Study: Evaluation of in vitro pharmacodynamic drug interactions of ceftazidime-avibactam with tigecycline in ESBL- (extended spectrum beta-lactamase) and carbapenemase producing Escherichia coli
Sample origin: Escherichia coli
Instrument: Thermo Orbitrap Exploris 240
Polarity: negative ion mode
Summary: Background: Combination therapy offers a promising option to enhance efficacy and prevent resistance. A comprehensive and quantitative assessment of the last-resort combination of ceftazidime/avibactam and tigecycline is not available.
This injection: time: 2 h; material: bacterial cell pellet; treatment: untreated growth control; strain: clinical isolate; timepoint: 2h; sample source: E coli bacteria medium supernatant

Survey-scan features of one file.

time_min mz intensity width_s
2.32 197.0430 2.4e5 8
2.33 375.1317 6.8e4 8
2.33 170.0241 6.8e4 8
2.33 255.0889 6.8e4 7
2.35 131.0715 6.9e5 10
2.35 411.1084 8.5e4 7
2.37 106.0412 6.6e5 8
2.38 141.0171 1.2e6 5
2.39 132.8680 1.2e6 6
2.39 136.8633 2.9e5 5
2.41 73.0295 1.1e6 8
2.41 309.1706 1.2e5 12
2.42 203.9396 9.0e4 3
2.43 326.1109 1.9e6 8
2.43 329.0855 1.1e6 8
2.44 141.0171 1.2e6 2
2.44 266.0896 6.7e5 8
2.44 82.9542 5.7e5 3
2.44 131.0715 5.5e5 9
2.44 84.9513 1.7e5 6
2.44 117.9970 9.8e4 7
2.45 132.8680 1.1e6 4
2.45 312.0952 2.3e5 8
2.47 106.0412 1.1e6 3
2.47 65.0146 7.3e5 6
2.47 90.0098 1.1e5 6
2.47 92.0255 8.2e4 5
2.47 107.0365 8.2e4 3
2.47 124.0518 7.5e4 3
2.48 61.0204 6.8e4 4
2.51 136.8634 2.6e5 7
2.52 80.9653 9.4e4 6
2.53 61.0182 2.2e6 2
2.53 106.0412 1.3e6 2
2.53 133.9919 1.3e6 7
2.53 73.0296 1.1e6 14
2.53 132.0569 7.7e4 4
2.54 109.0408 1.3e5 4
2.54 107.0365 7.3e4 4
2.55 61.0181 2.2e6 4
2.55 167.8369 5.8e5 4
2.55 61.9891 7.4e4 2
2.59 168.8365 8.0e4 14
2.63 136.8634 2.1e5 4
2.63 170.8335 1.1e5 49
2.63 185.0821 7.8e4 12
2.63 182.9217 6.5e4 11
2.65 61.0182 2.1e6 4
2.65 121.0297 2.3e5 22
2.65 194.9060 2.1e5 18
2.65 94.9951 1.8e5 6
2.65 171.8320 1.7e5 6
2.66 224.8037 5.8e5 47
2.66 226.8015 3.3e5 46
2.66 228.7989 7.4e4 45
2.67 136.8633 2.2e5 5
2.68 73.0296 1.1e6 13
2.69 132.8680 9.5e5 16
2.72 109.0409 1.9e5 3
2.72 145.0521 1.3e5 3
2.72 132.0569 1.1e5 3
2.72 107.0364 9.6e4 3
2.72 107.0445 9.4e4 4
2.72 171.0679 8.9e4 3
2.72 92.0255 8.0e4 3
2.72 124.0517 7.8e4 3
2.72 157.0523 7.3e4 3
2.72 130.0412 7.0e4 3
2.72 341.1915 6.8e4 11
2.72 120.0569 6.7e4 3
2.73 61.0182 2.1e6 3
2.73 134.8948 3.0e5 16
2.74 376.1651 2.1e5 11
2.74 179.0383 1.1e5 21
2.75 171.0081 1.7e5 11
2.75 119.9471 7.2e4 38
2.76 243.0623 1.7e6 8
2.76 340.1882 4.1e5 10
2.77 403.1841 3.0e5 11
2.78 121.0296 8.8e5 10
2.78 309.0258 2.9e5 8
2.78 379.1014 1.7e5 6
2.78 234.9566 8.7e4 9
2.79 126.9052 2.3e5 34
2.79 217.0345 1.5e5 11
2.79 234.9277 6.9e4 9
2.80 293.0519 5.3e5 9
2.80 192.9900 1.3e5 12
2.80 232.9298 1.1e5 9
2.80 235.9829 7.6e4 11
2.82 136.0284 1.2e5 9
2.82 173.0051 6.9e4 11
2.84 220.0090 3.3e5 11
2.85 61.0182 2.1e6 2
2.85 115.0038 1.6e5 14
2.86 136.8633 2.4e5 9
2.88 73.0296 1.0e6 5
2.90 110.9759 3.7e5 6
2.90 136.8633 2.1e5 5
2.91 129.0195 9.8e4 17
2.92 167.8369 4.1e5 4
2.92 101.0245 1.8e5 12
2.92 236.9530 6.9e4 19
2.94 179.0383 1.0e5 7
2.95 171.8320 1.8e5 14
2.96 172.8302 9.0e4 12
2.97 106.0412 5.7e5 3
2.97 136.8634 1.7e5 6
2.98 170.8335 1.5e5 13
2.98 157.0507 1.2e5 20
2.99 61.0182 2.1e6 2
3.00 73.0296 9.5e5 10
3.00 109.0409 2.4e5 4
3.00 91.0303 1.9e5 5
3.00 172.0981 1.6e5 9
3.00 132.0569 1.6e5 2
3.00 145.0523 1.6e5 3
3.00 107.0365 1.5e5 2
3.00 124.0518 1.4e5 4
3.00 107.0446 1.4e5 2
3.00 120.0569 1.2e5 2
3.00 130.0413 1.0e5 2
3.00 171.0680 9.7e4 2
3.00 159.0673 8.1e4 2
3.00 118.0412 7.7e4 2
3.00 133.0522 7.6e4 4
3.00 186.0789 7.6e4 3
3.00 148.0518 7.3e4 4
3.00 163.0628 7.3e4 4
3.00 131.0365 6.7e4 3
3.01 167.8369 5.4e5 9
3.01 173.8292 6.6e4 14
3.02 141.0171 1.3e6 71
3.02 146.9661 9.0e5 35
3.02 179.0383 1.1e5 14
3.02 168.8365 1.0e5 13
3.04 180.9238 1.8e5 43
3.05 169.8339 4.5e5 13
3.06 61.0205 7.5e4 7
3.07 182.9217 7.7e4 17
3.08 106.0412 6.2e5 2
3.09 136.8634 1.7e5 6
3.09 355.1881 8.7e4 111
3.10 356.1721 4.0e5 113
3.10 190.8595 8.4e4 11
3.12 209.9492 1.8e6 3
3.12 171.8317 7.0e4 4
3.12 61.0182 2.2e6 8
3.12 73.0296 9.3e5 3
3.12 155.0019 4.4e5 19
3.12 99.0089 3.6e5 41
3.12 194.8559 1.9e5 9
3.14 197.8524 9.3e4 8
3.14 195.8554 7.6e4 10
3.14 219.8755 6.9e4 8
3.15 217.8784 2.0e5 9
3.15 223.8727 1.5e5 7
3.15 162.9401 1.2e5 8
3.16 209.9492 2.1e6 5
3.16 244.8974 1.5e6 5
3.16 243.8995 9.0e5 6
3.16 245.8949 3.6e5 6
3.16 221.8748 2.9e5 7
3.16 198.9045 2.0e5 6
3.16 161.9138 2.0e5 7
3.16 196.8532 1.2e5 11
3.16 60.0193 1.1e5 4
3.16 159.8870 1.0e5 7
3.16 417.8733 8.3e4 6
3.16 433.8471 8.0e4 6
3.16 248.8938 7.5e4 5
3.16 61.9819 7.1e4 9
3.16 225.9268 6.9e4 7
3.17 132.8680 6.9e5 20
3.17 231.9437 7.3e4 6
3.18 73.0296 9.3e5 5
3.19 171.8856 6.8e4 8
3.21 99.0089 8.3e5 5
3.22 194.8559 1.6e5 3
3.23 61.0182 2.1e6 4
3.23 167.8369 3.4e5 4
3.23 179.0383 1.0e5 7
3.24 106.0412 7.5e5 13
3.25 61.0182 2.1e6 12
3.25 155.0020 4.6e5 18
3.26 153.0195 9.9e4 18
3.29 136.8634 1.7e5 4
3.29 194.8559 7.1e4 18
3.30 129.0559 2.3e5 14
3.31 167.8369 4.5e5 21
3.31 169.8338 4.5e5 21
3.34 99.0089 1.9e6 2
3.35 208.9348 1.1e5 22
3.37 131.0351 8.1e5 12
3.37 171.8320 1.8e5 22
3.37 213.0383 1.5e5 12
3.37 168.8365 8.1e4 24
3.38 136.8634 1.7e5 4
3.38 337.0965 6.9e4 9
3.39 61.0182 2.1e6 4
3.39 73.0296 9.9e5 12
3.39 162.0424 9.9e4 13
3.40 99.0089 1.7e6 4
3.42 136.8634 1.6e5 2
3.46 119.9472 6.7e4 22
3.47 196.9945 7.2e4 32
3.47 203.9397 6.9e4 3
3.48 158.9393 8.6e4 142
3.49 61.0182 2.2e6 3
3.49 136.8634 1.5e5 4
3.51 65.0146 6.5e5 26
3.51 83.0252 6.0e5 20
3.51 109.0409 2.2e5 3
3.51 91.0303 2.0e5 9
3.51 145.0522 1.5e5 4
3.51 107.0365 1.4e5 5
3.51 132.0569 1.2e5 3
3.51 92.0255 1.1e5 3
3.51 124.0518 1.0e5 3
3.51 120.0569 9.1e4 3
3.51 130.0412 8.7e4 3
3.51 171.0680 8.6e4 6
3.51 157.0523 8.0e4 8
3.51 131.0365 7.2e4 4
3.51 118.0412 7.1e4 3
3.51 163.0628 6.9e4 5
3.51 159.0678 6.8e4 3
3.52 151.0263 8.0e5 3
3.53 232.9249 1.0e5 26
3.54 136.8634 1.3e5 3
3.55 73.0296 1.1e6 10
3.57 61.9891 9.9e4 3
3.60 73.0296 1.1e6 3
3.62 106.0412 1.5e6 2
3.62 136.8634 1.4e5 5
3.62 107.0365 1.2e5 2
3.62 132.0569 7.4e4 2
3.63 170.0921 3.4e5 6
3.65 152.0297 4.8e5 4
3.67 61.0182 2.2e6 6
3.71 73.0296 1.2e6 6
3.72 214.0220 4.8e5 23
3.73 155.0019 4.8e5 41
3.73 151.0221 1.4e5 8
3.74 73.0296 1.3e6 3
3.75 179.0352 1.9e5 11
3.78 241.1196 4.1e5 14
3.78 236.0039 2.8e5 21
3.78 132.0569 7.5e4 3
3.78 124.0518 7.4e4 3
3.78 145.0521 6.6e4 2
3.79 152.0234 2.8e5 10
3.79 341.0159 2.7e5 14
3.79 250.9516 2.1e5 20
3.79 250.9226 8.4e4 14
3.79 304.1152 6.7e4 13
3.79 182.0322 6.7e4 17
3.80 325.0418 6.6e5 15
3.80 248.9248 1.4e5 14
3.80 364.9819 7.6e4 13
3.81 170.0920 7.9e5 11
3.81 303.0598 7.8e4 13
3.82 179.0383 1.2e5 84
3.82 208.9849 9.0e4 14
3.83 73.0296 1.3e6 10
3.83 106.0412 1.2e6 3
3.83 108.0205 2.7e5 16
3.83 152.0234 2.3e5 6
3.83 151.0511 8.7e4 8
3.83 107.0364 6.7e4 3
3.87 196.0114 9.4e4 19
3.87 151.0313 8.7e4 11
3.88 65.0146 3.2e5 10
3.89 132.8680 4.8e5 11
3.92 170.0920 1.1e6 6
3.92 136.8634 1.2e5 10
3.93 61.0183 2.0e6 2
3.93 73.0296 1.2e6 6
3.95 61.0181 2.1e6 4
3.96 137.1047 3.9e5 3
3.97 106.0412 8.8e5 3
3.99 83.0252 3.5e5 21
3.99 65.0146 3.1e5 4
3.99 109.0409 1.5e5 4
3.99 107.0364 1.1e5 3
3.99 167.8369 8.8e4 6
3.99 145.0522 7.2e4 4
3.99 132.0569 7.2e4 4
4.00 170.0920 1.6e6 5
4.04 304.9793 8.2e4 36
4.05 73.0296 1.1e6 10
4.05 106.0412 5.9e5 2
4.05 116.9287 2.0e5 75
4.08 85.0296 1.5e5 71
4.09 167.8368 8.0e4 3
4.10 329.1529 1.0e5 45
4.11 236.9531 8.1e4 38
4.12 137.1047 5.7e5 9
4.13 87.0088 2.8e5 17
4.13 194.9061 2.5e5 32
4.14 61.0182 2.0e6 2
4.14 106.0412 5.9e5 4
4.16 61.0182 2.1e6 7
4.16 73.0296 1.0e6 2
4.17 65.0146 5.7e5 20
4.17 83.0252 5.0e5 12
4.17 221.0669 2.7e5 6
4.17 383.1203 1.1e5 3
4.17 92.0255 7.3e4 4
4.17 323.0987 7.0e4 3
4.18 283.0686 1.6e5 12
4.18 136.8634 1.3e5 3
4.21 73.0296 9.1e5 9
4.21 87.0452 7.5e4 101
4.23 232.9249 8.1e4 48
4.24 177.0785 7.9e4 13
4.26 164.0719 2.2e5 18
4.27 106.0412 4.2e5 3
4.27 101.0609 2.2e5 46
4.30 61.0182 2.1e6 4
4.33 119.9472 6.5e4 48
4.35 61.0182 2.0e6 3
4.37 267.0737 2.2e6 12
4.37 61.0182 2.1e6 7
4.37 132.8680 5.2e5 29
4.37 130.0875 2.9e5 14
4.37 136.8634 1.4e5 11
4.37 172.9581 1.4e5 60
4.38 208.9348 1.1e5 50
4.39 330.0696 9.3e4 12
4.40 137.1047 1.5e6 14
4.42 61.0182 2.1e6 2
4.43 155.0020 4.2e5 7
4.44 164.0720 3.1e5 11
4.45 137.1047 1.6e6 3
4.45 136.8634 1.4e5 6
4.47 61.0182 2.1e6 2
4.47 169.0888 1.5e5 25
4.49 137.1047 1.7e6 3
4.49 106.0412 3.1e5 4
4.50 130.0875 4.1e5 9
4.52 132.8680 5.4e5 4
4.56 169.0887 1.6e5 10
4.57 261.1246 9.3e4 13
4.58 65.0146 2.8e5 82
4.61 137.1047 1.9e6 6
4.61 156.9911 3.9e5 180
4.64 136.8634 1.6e5 8
4.65 73.0296 5.9e5 6
4.66 155.0020 3.1e5 28
4.68 136.8634 1.7e5 3
4.71 180.9238 1.8e5 56
4.71 136.8634 1.7e5 5
4.71 182.9217 7.4e4 48
4.73 179.0383 1.1e5 7
4.74 73.0296 8.9e5 6
4.75 156.9911 3.7e5 3
4.80 115.0402 1.5e5 15
4.81 132.8680 7.4e5 16
4.82 73.0296 9.5e5 6
4.82 136.8633 1.7e5 3
4.82 60.0181 9.5e4 6
4.84 255.2331 2.2e6 140
4.84 171.0953 6.2e5 4
4.85 169.0887 7.4e5 4
4.86 150.0423 1.2e5 9
4.87 136.8634 1.8e5 24
4.87 170.1216 1.3e5 6
4.88 170.0869 2.5e5 4
4.88 170.0848 8.7e4 13
4.89 153.0655 1.1e6 5
4.89 130.0875 5.4e5 5
4.89 179.0383 1.1e5 6
4.91 169.0887 1.5e6 4
4.91 223.7986 1.7e5 43
4.91 174.8294 7.2e4 27
4.91 103.0402 6.9e4 21
4.92 132.8680 7.8e5 17
4.92 170.0959 3.0e5 11
4.92 222.0443 1.7e5 9
4.92 170.0981 1.5e5 11
4.92 60.0183 1.1e5 7
4.93 73.0296 8.7e5 8
4.93 221.8007 1.5e5 42
4.93 228.0506 1.3e5 18
4.93 235.9537 1.2e5 39
4.93 355.1880 1.1e5 29
4.93 357.1533 1.0e5 11
4.93 179.0383 8.9e4 4
4.93 308.1268 8.4e4 12
4.93 321.1013 7.8e4 16
4.94 153.0655 1.4e6 3
4.94 357.1754 1.0e5 19
4.94 461.1504 8.3e4 14
4.94 346.0543 8.1e4 13
4.95 363.1735 5.7e5 12
4.95 255.0696 4.4e5 18
4.95 344.0576 1.9e5 11
4.96 61.0181 2.2e6 8
4.96 379.1474 3.8e5 11
